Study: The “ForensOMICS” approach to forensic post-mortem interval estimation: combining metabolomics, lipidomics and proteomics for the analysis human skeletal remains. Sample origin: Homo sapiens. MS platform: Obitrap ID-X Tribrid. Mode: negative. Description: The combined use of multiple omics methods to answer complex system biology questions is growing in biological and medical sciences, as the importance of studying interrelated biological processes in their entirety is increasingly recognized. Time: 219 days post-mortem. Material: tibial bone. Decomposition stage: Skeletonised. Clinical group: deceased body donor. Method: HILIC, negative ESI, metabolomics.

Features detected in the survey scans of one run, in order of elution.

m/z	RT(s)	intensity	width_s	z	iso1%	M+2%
924.650	476	1.3e5	5	1	56	23
604.456	476	1.3e5	5	1	37	-
906.630	476	9.5e4	5	1	61	20
638.534	476	5.2e4	12	1	56	-
531.439	477	3.0e4	6	1	35	-
916.651	479	5.1e4	4	-	-	-
614.533	479	3.6e4	4	-	-	-
671.580	480	5.8e4	5	1	50	-
612.298	480	2.9e4	12	-	-	-
744.544	480	2.7e4	5	-	-	-
898.749	480	3.7e4	4	-	-	-
1085.698	481	4.3e4	7	1	66	-
810.643	482	1.5e5	5	1	58	18
471.382	482	5.3e4	5	1	46	-
890.635	482	9.9e4	5	1	56	-
886.575	482	6.1e4	5	1	65	-
623.534	482	3.5e4	6	1	47	-
628.505	482	2.7e4	12	-	-	-
713.557	483	1.5e5	7	1	48	14
912.592	483	1.3e5	6	1	61	24
652.510	483	8.4e4	6	1	47	-
689.391	483	6.1e4	49	1	48	-
980.578	483	5.2e4	7	1	56	-
698.500	483	1.5e5	5	1	53	15
581.524	483	1.3e5	6	1	34	-
675.531	483	4.0e4	5	-	-	-
895.574	483	3.3e4	8	1	78	-
784.580	483	2.9e4	3	-	-	-
680.580	484	1.3e5	6	1	47	-
670.552	484	7.8e4	5	1	47	42
660.398	484	7.4e4	78	-	-	-
571.495	484	5.1e4	6	1	48	-
718.536	484	1.1e5	6	1	56	-
817.557	484	3.6e4	4	-	-	-
705.438	484	2.9e4	5	-	-	-
793.593	485	9.3e4	6	1	52	-
721.409	485	5.8e4	60	-	-	-
591.460	485	5.6e4	4	1	52	-
886.749	485	3.9e4	4	1	64	-
599.327	485	3.7e4	8	-	-	-
695.500	485	3.5e4	5	-	-	-
608.451	485	3.2e4	3	-	-	-
654.564	485	3.2e4	7	1	65	-
731.569	485	2.7e4	7	-	-	-
581.432	485	8.4e4	4	1	41	29
484.435	485	4.9e4	6	-	-	-
678.539	485	3.5e4	6	-	-	-
377.242	485	3.2e4	3	-	-	-
474.406	486	5.2e4	4	1	48	28
721.505	486	4.3e4	9	-	-	-
645.539	486	3.9e4	7	-	-	-
861.580	486	3.3e4	8	-	-	-
501.425	486	3.0e4	3	-	-	-
628.549	487	1.6e5	9	1	37	-
618.520	487	8.5e4	6	1	41	31
1060.785	487	6.6e4	6	1	80	-
751.621	487	3.4e4	3	-	-	-
531.370	488	6.0e4	61	1	26	-
801.570	488	1.3e5	10	1	65	-
697.574	488	1.2e5	8	1	59	-
991.651	488	8.6e4	7	1	68	29
930.775	488	3.0e4	11	1	89	-
869.556	488	2.8e4	9	-	-	-
735.504	489	1.6e5	5	1	51	19
1190.275	489	1.3e5	5	1	87	89
883.534	489	3.9e4	3	1	49	-
664.511	490	8.9e4	5	1	39	-
710.500	490	1.6e5	6	1	55	19
723.590	490	6.3e4	19	1	55	-
798.522	490	4.4e4	6	-	-	-
635.535	490	3.2e4	6	-	-	-
978.697	491	7.4e4	6	1	57	-
824.539	491	6.1e4	6	1	52	-
821.624	492	3.9e4	3	-	-	-
892.527	492	2.9e4	4	-	-	-
744.552	492	7.3e4	6	1	40	-
631.345	492	5.3e4	73	-	-	-
899.637	492	3.5e4	5	-	-	-
1099.715	492	2.8e4	4	-	-	-
698.500	493	1.4e5	5	1	54	-
652.511	493	9.7e4	5	1	41	-
412.121	493	7.6e4	52	-	-	-
672.576	493	6.2e4	5	1	45	-
690.456	493	6.2e4	5	1	40	-
468.894	493	3.3e4	24	-	-	-
660.531	493	3.1e4	3	-	-	-
662.547	493	5.5e4	5	-	-	-
727.470	493	5.3e4	6	1	57	-
623.535	493	4.2e4	6	-	-	-
838.555	493	3.6e4	5	1	42	-
893.615	493	3.1e4	4	-	-	-
887.460	493	2.8e4	15	1	52	-
559.484	494	3.9e4	6	1	43	-
708.558	494	3.3e4	5	1	61	-
659.482	494	8.2e4	5	1	42	-
855.780	494	6.8e4	6	1	53	-
969.866	494	6.7e4	6	1	94	-
806.586	494	4.0e4	5	-	-	-
627.337	494	3.6e4	4	-	-	-
618.501	494	3.4e4	7	-	-	-
616.505	495	1.5e5	8	-	-	-
452.311	495	3.8e4	37	-	-	-
795.455	495	2.8e4	6	-	-	-
830.644	496	1.4e5	6	-	-	-
617.509	496	1.0e5	10	-	-	-
626.334	496	5.4e4	5	-	-	-
898.631	496	4.1e4	5	-	-	-
483.326	496	1.4e5	86	-	-	-
737.591	496	8.6e4	6	1	51	-
900.590	496	5.8e4	5	1	46	-
722.501	496	5.6e4	7	-	-	-
861.665	496	4.7e4	4	-	-	-
920.645	496	4.6e4	3	-	-	-
694.521	496	3.5e4	6	-	-	-
495.476	497	1.1e5	6	-	-	-
625.514	497	1.1e5	6	-	-	-
652.549	497	1.0e5	6	1	44	20
643.524	497	7.7e4	9	1	51	-
798.423	497	6.7e4	58	-	-	-
642.520	497	5.0e4	6	-	-	-
676.511	497	4.4e4	5	1	45	-
790.402	497	3.3e4	36	-	-	-
519.388	498	7.2e4	47	-	-	-
871.612	498	6.9e4	6	1	51	-
1017.669	498	6.7e4	8	1	57	-
747.426	498	4.7e4	36	-	-	-
845.415	498	4.1e4	32	-	-	-
1005.668	498	3.9e4	5	-	-	-
939.599	498	3.5e4	5	-	-	-
1048.732	498	3.5e4	6	1	85	-
723.503	498	3.4e4	5	-	-	-
624.515	498	3.1e4	4	-	-	-
627.533	498	1.3e5	11	1	23	-
602.512	498	9.3e4	11	1	47	-
724.515	498	7.5e4	5	1	58	-
722.406	498	5.6e4	64	-	-	-
860.643	498	4.7e4	9	-	-	-
741.602	498	4.7e4	4	-	-	-
678.525	498	4.4e4	5	1	44	-
615.529	498	3.8e4	5	-	-	-
712.516	498	3.3e4	5	-	-	-
589.445	498	3.1e4	4	-	-	-
763.607	499	8.4e4	4	1	72	-
630.521	500	1.4e5	5	1	48	33
588.510	500	9.0e4	5	1	36	43
923.643	500	6.6e4	7	1	69	36
685.497	500	3.4e4	13	-	-	-
708.533	500	3.2e4	6	-	-	-
914.781	501	5.9e4	4	1	55	-
845.631	501	4.0e4	8	1	68	-
657.539	501	4.0e4	6	-	-	-
1074.802	501	3.8e4	5	1	59	-
359.260	501	2.9e4	29	-	-	-
861.579	501	7.0e4	5	1	51	-
789.621	501	5.5e4	4	-	-	-
991.632	501	4.3e4	6	1	83	-
714.586	501	3.9e4	5	-	-	-
916.663	501	3.5e4	3	-	-	-
495.360	501	2.7e4	20	-	-	-
793.593	502	1.5e5	8	1	59	-
734.520	502	6.7e4	5	1	34	-
1099.714	502	4.7e4	5	1	57	-
904.651	502	4.0e4	5	1	55	-
701.591	503	9.1e4	5	1	48	-
484.328	503	6.7e4	27	-	-	-
761.582	503	4.7e4	7	-	-	-
783.563	503	4.4e4	6	-	-	-
773.618	503	4.1e4	7	-	-	-
851.549	503	2.8e4	5	-	-	-
733.582	503	3.5e4	21	-	-	-
844.631	503	3.4e4	19	-	-	-
639.530	503	3.0e4	4	-	-	-
815.585	504	1.5e5	5	1	67	-
886.460	504	4.5e4	24	-	-	-
607.324	504	4.0e4	27	-	-	-
491.400	504	3.6e4	17	-	-	-
561.345	504	3.4e4	34	-	-	-
973.661	504	3.3e4	13	-	-	-
858.619	504	3.3e4	7	1	62	-
601.376	504	3.0e4	47	-	-	-
734.581	504	2.9e4	9	-	-	-
715.573	504	1.2e5	6	1	48	-
841.602	504	1.0e5	5	1	58	-
772.615	504	9.8e4	7	-	-	-
622.539	504	9.3e4	5	1	40	-
897.627	504	6.9e4	5	-	-	-
612.510	504	5.0e4	6	-	-	-
1060.699	504	4.6e4	5	1	73	-
377.299	504	3.3e4	5	-	-	-
785.627	505	7.8e4	6	1	51	-
645.590	505	4.2e4	5	1	49	-
833.565	505	3.1e4	6	-	-	-
744.552	505	7.6e4	6	1	55	24
844.412	505	5.4e4	56	-	-	-
518.300	505	3.1e4	35	-	-	-
759.578	505	2.9e4	6	-	-	-
588.510	506	5.7e4	5	1	50	-
631.601	506	5.1e4	7	-	-	-
605.334	506	4.4e4	22	-	-	-
488.321	506	3.7e4	25	-	-	-
691.596	507	1.6e5	5	1	53	-
762.584	507	5.1e4	8	-	-	-
875.601	507	4.6e4	8	1	58	-
827.579	507	3.0e4	14	-	-	-
598.539	507	1.2e5	6	-	-	-
699.590	507	1.1e5	5	1	47	-
720.407	507	1.1e5	78	-	-	-
808.617	507	8.7e4	10	-	-	-
711.587	507	8.5e4	5	1	50	-
686.426	507	7.6e4	92	-	-	-
717.613	507	6.4e4	4	1	48	-
763.606	507	5.6e4	5	-	-	-
370.242	507	5.0e4	63	-	-	-
632.604	507	3.7e4	6	-	-	-
808.573	507	3.7e4	5	1	72	-
775.598	507	3.6e4	8	-	-	-
760.581	507	2.8e4	4	-	-	-
560.347	508	1.1e5	64	-	-	-
643.374	508	7.2e4	59	1	61	-
790.625	508	3.4e4	7	-	-	-
879.552	508	2.9e4	27	-	-	-
858.574	508	3.0e4	32	-	-	-
1007.707	509	6.1e4	6	1	68	-
658.552	509	4.4e4	5	1	53	43
580.863	509	2.9e4	32	-	-	-
789.621	510	6.9e4	5	-	-	-
668.581	510	6.6e4	5	1	43	-
537.523	510	6.5e4	8	1	35	-
799.426	510	4.1e4	33	-	-	-
790.475	510	3.5e4	21	-	-	-
748.429	510	3.4e4	59	-	-	-
615.529	510	3.0e4	6	-	-	-
867.487	510	2.8e4	5	-	-	-
745.588	511	3.9e4	13	-	-	-
786.840	511	3.4e4	20	-	-	-
628.550	511	6.4e4	3	-	-	-
453.924	512	2.9e4	101	-	-	-
800.623	512	8.4e4	5	1	63	-
624.555	512	4.8e4	5	-	-	-
774.614	512	4.6e4	5	-	-	-
918.676	512	3.0e4	5	-	-	-
838.614	512	2.9e4	3	-	-	-
685.422	513	8.7e4	86	-	-	-
637.586	513	7.2e4	5	1	47	-
1004.712	513	4.0e4	7	1	57	-
739.535	513	3.1e4	37	-	-	-
732.437	514	1.4e5	78	1	45	-
521.467	514	1.1e5	5	1	36	-
649.550	514	8.8e4	8	1	54	22
797.397	514	4.6e4	36	-	-	-
644.460	514	3.5e4	8	-	-	-
646.458	514	3.4e4	8	-	-	-
645.539	514	2.9e4	4	-	-	-
800.539	514	4.2e4	4	-	-	-
994.593	515	1.3e5	5	1	58	23
1062.580	515	5.6e4	5	-	-	-
852.653	515	5.2e4	5	1	53	-
748.535	515	4.2e4	5	1	36	-
984.564	515	3.5e4	5	-	-	-
674.547	515	2.9e4	5	-	-	-
672.576	515	1.5e5	5	1	49	11
629.544	515	9.9e4	5	1	43	-
726.527	515	8.2e4	6	1	52	-
848.590	515	6.9e4	5	1	53	42
680.539	515	5.7e4	5	1	41	-
916.577	515	4.9e4	5	-	-	-
1130.568	515	2.9e4	6	-	-	-
662.547	516	8.4e4	5	1	46	36
988.576	516	2.8e4	5	-	-	-
1063.584	517	3.8e4	5	-	-	-
741.565	517	3.6e4	12	-	-	-
710.362	517	3.3e4	66	-	-	-
1056.562	517	2.8e4	3	-	-	-
895.723	517	2.8e4	4	-	-	-
686.591	517	1.6e5	5	1	38	-
676.562	517	1.0e5	5	1	51	32
875.681	517	6.8e4	6	1	55	-
598.539	517	5.5e4	4	-	-	-
545.313	517	4.2e4	80	-	-	-
703.581	517	3.0e4	3	-	-	-
642.520	518	1.2e5	6	1	46	-
911.643	518	7.7e4	5	1	63	-
873.669	518	5.6e4	4	1	48	-
998.677	518	3.3e4	6	-	-	-
979.629	518	3.1e4	3	-	-	-
662.571	518	4.6e4	12	-	-	-
640.549	518	4.4e4	6	-	-	-
1178.773	518	4.1e4	3	1	66	-
663.602	518	4.0e4	9	1	63	-
997.673	518	3.1e4	8	-	-	-
563.538	519	1.4e5	9	1	40	-
537.523	519	1.2e5	6	-	-	-
618.350	519	3.9e4	17	-	-	-
631.525	519	3.3e4	5	-	-	-
622.539	519	3.2e4	7	-	-	-
669.539	519	3.1e4	5	-	-	-
612.388	519	2.8e4	39	-	-	-
630.521	519	2.7e4	5	-	-	-
744.584	519	1.1e5	13	-	-	-
705.612	519	4.5e4	5	1	55	-
633.591	519	3.0e4	6	-	-	-
717.589	519	2.8e4	3	-	-	-
1031.685	520	5.5e4	6	1	48	-
704.544	520	4.9e4	12	1	47	-
861.579	520	3.2e4	5	-	-	-
700.410	520	2.8e4	23	-	-	-
538.526	521	4.7e4	5	-	-	-
629.528	521	4.4e4	4	-	-	-
893.663	521	3.9e4	5	-	-	-
1137.730	521	3.1e4	3	-	-	-
723.406	521	2.8e4	70	-	-	-
632.487	521	1.2e5	5	1	50	-
356.279	521	9.1e4	4	1	23	-
750.533	521	6.3e4	6	1	61	-
885.628	521	3.9e4	5	-	-	-
1152.756	521	3.2e4	6	1	70	-
1066.757	521	2.8e4	4	-	-	-
654.565	522	1.1e5	5	1	52	-
614.525	522	9.6e4	5	1	48	31
793.594	522	8.4e4	6	1	58	-
644.536	522	6.2e4	5	1	57	52
1074.715	522	6.6e4	6	1	64	-
589.554	523	5.9e4	8	1	41	-
828.672	523	5.0e4	6	-	-	-
887.461	523	3.4e4	42	-	-	-
733.588	524	9.5e4	9	-	-	-
855.630	524	7.5e4	6	1	67	-
749.537	524	5.6e4	6	-	-	-
728.602	524	4.1e4	5	1	50	-
838.554	524	4.1e4	4	-	-	-
830.579	524	3.7e4	4	-	-	-
755.613	524	3.6e4	6	1	41	-
718.571	524	3.5e4	5	-	-	-
852.571	525	9.0e4	4	1	45	-
723.590	525	5.9e4	10	-	-	-
724.596	525	4.7e4	9	-	-	-
862.657	525	3.9e4	7	1	72	-
591.534	525	3.2e4	8	-	-	-
838.674	526	4.6e4	5	1	68	-
746.568	527	3.2e4	5	1	74	-
846.619	527	1.4e5	5	1	50	19
829.601	527	1.1e5	6	1	40	-
719.563	527	7.4e4	8	1	51	-
914.604	527	5.5e4	8	1	43	-
734.590	527	4.6e4	11	-	-	-
803.587	527	3.4e4	35	-	-	-
632.347	527	3.4e4	48	-	-	-
769.595	527	3.1e4	5	-	-	-
632.535	527	2.8e4	8	-	-	-
401.923	527	2.8e4	15	-	-	-
741.589	528	4.0e4	5	-	-	-
642.565	528	3.8e4	5	1	45	-
700.582	528	1.0e5	5	1	41	-
776.599	528	5.0e4	5	1	56	-
520.390	528	2.7e4	74	-	-	-
742.618	529	8.4e4	6	1	51	-
712.606	529	2.8e4	9	-	-	-
732.588	529	6.5e4	6	-	-	-
629.545	529	6.3e4	7	1	50	-
893.662	529	3.5e4	4	-	-	-
846.664	530	1.5e5	5	1	50	19
1085.716	530	5.8e4	5	1	66	-
726.532	530	4.4e4	5	1	43	-
1019.725	530	3.4e4	9	-	-	-
797.505	530	3.0e4	19	-	-	-
1125.730	530	3.0e4	5	-	-	-
872.679	531	4.1e4	4	-	-	-
680.542	531	3.4e4	7	1	38	-
798.663	531	6.7e4	4	1	55	20
895.724	531	3.0e4	5	1	64	-
583.213	531	2.9e4	21	-	-	-
840.653	531	2.7e4	5	1	51	-
682.596	532	1.5e5	6	1	38	9
1016.721	532	1.4e5	5	1	60	49
626.545	532	5.0e4	4	1	49	-
1084.708	532	3.7e4	6	-	-	-
599.526	532	9.9e4	5	1	41	29
672.567	532	9.0e4	5	1	61	39
825.621	532	4.9e4	7	1	56	-
723.532	532	4.4e4	3	-	-	-
423.418	533	5.5e4	3	-	-	-
869.778	533	4.6e4	4	1	67	-
752.409	533	4.6e4	33	-	-	-
656.581	533	1.2e5	6	1	53	-
673.391	533	7.4e4	74	-	-	-
646.552	533	6.4e4	6	1	46	-
1023.752	533	2.7e4	7	-	-	-
1088.732	534	7.7e4	6	1	65	23
606.321	534	5.9e4	80	-	-	-
628.541	534	4.8e4	4	-	-	-
755.692	534	2.9e4	4	1	59	-
1156.718	534	2.9e4	7	-	-	-
990.706	535	9.1e4	5	1	57	-
910.678	535	3.7e4	6	1	77	-
489.285	535	3.5e4	11	-	-	-
650.570	535	8.4e4	5	1	54	-
640.541	535	4.9e4	5	-	-	-
842.688	536	1.4e5	5	1	61	19
763.456	536	5.8e4	56	-	-	-
731.574	536	3.4e4	6	-	-	-
